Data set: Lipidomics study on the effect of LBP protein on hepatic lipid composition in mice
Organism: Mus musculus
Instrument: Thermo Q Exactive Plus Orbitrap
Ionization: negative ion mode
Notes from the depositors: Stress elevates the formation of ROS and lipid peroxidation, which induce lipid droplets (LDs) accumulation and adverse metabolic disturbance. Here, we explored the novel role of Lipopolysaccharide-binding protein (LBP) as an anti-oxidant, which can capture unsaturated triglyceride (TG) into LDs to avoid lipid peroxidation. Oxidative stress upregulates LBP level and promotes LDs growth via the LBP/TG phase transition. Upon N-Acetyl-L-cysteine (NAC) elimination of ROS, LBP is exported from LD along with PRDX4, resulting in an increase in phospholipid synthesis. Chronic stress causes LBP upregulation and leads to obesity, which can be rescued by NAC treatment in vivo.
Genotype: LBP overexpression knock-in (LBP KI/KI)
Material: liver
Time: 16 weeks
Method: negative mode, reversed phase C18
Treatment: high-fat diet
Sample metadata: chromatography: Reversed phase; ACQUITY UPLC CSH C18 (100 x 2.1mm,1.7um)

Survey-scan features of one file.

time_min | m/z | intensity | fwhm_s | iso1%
14.36 | 748.6029 | 9.8e4 | 5 | -
14.36 | 693.5933 | 8.1e4 | 5 | -
14.36 | 256.8612 | 3.9e4 | 103 | -
14.38 | 710.6269 | 1.3e5 | 7 | 35
14.40 | 792.5331 | 2.0e5 | 7 | 42
14.40 | 700.5980 | 1.0e5 | 5 | -
14.40 | 594.8411 | 5.1e4 | 45 | -
14.42 | 546.8367 | 3.7e4 | 14 | -
14.42 | 356.9198 | 3.6e4 | 22 | -
14.45 | 392.8355 | 4.4e4 | 193 | -
14.45 | 792.7882 | 3.9e4 | 54 | -
14.45 | 639.8533 | 3.6e4 | 12 | -
14.47 | 214.9504 | 5.6e4 | 103 | -
14.51 | 636.8241 | 5.5e4 | 111 | -
14.51 | 827.3861 | 5.0e4 | 87 | 74
14.51 | 526.8499 | 4.8e4 | 48 | -
14.51 | 492.6140 | 4.7e4 | 9 | -
14.54 | 570.8343 | 4.7e4 | 87 | -
14.56 | 214.9923 | 5.4e4 | 55 | -
14.56 | 454.8440 | 4.5e4 | 85 | -
14.56 | 403.2618 | 4.2e4 | 39 | -
14.56 | 454.9244 | 4.0e4 | 14 | -
14.58 | 384.8596 | 1.9e5 | 175 | -
14.58 | 571.8660 | 6.7e4 | 69 | -
14.58 | 702.8075 | 5.6e4 | 52 | -
14.58 | 608.8056 | 4.3e4 | 22 | -
14.58 | 248.8853 | 4.3e4 | 131 | -
14.61 | 698.7952 | 3.7e4 | 18 | -
14.61 | 540.9011 | 3.6e4 | 70 | -
14.63 | 401.9230 | 7.3e4 | 178 | -
14.65 | 640.8372 | 1.0e5 | 166 | -
14.68 | 764.5388 | 2.3e5 | 7 | -
14.68 | 682.6320 | 1.4e5 | 6 | -
14.68 | 588.8213 | 8.8e4 | 148 | -
14.68 | 672.6040 | 6.6e4 | 6 | -
14.68 | 515.8931 | 3.9e4 | 31 | -
14.68 | 248.0547 | 3.5e4 | 55 | -
14.70 | 734.5280 | 1.0e5 | 6 | -
14.70 | 740.8429 | 4.5e4 | 166 | -
14.70 | 313.8636 | 4.2e4 | 51 | -
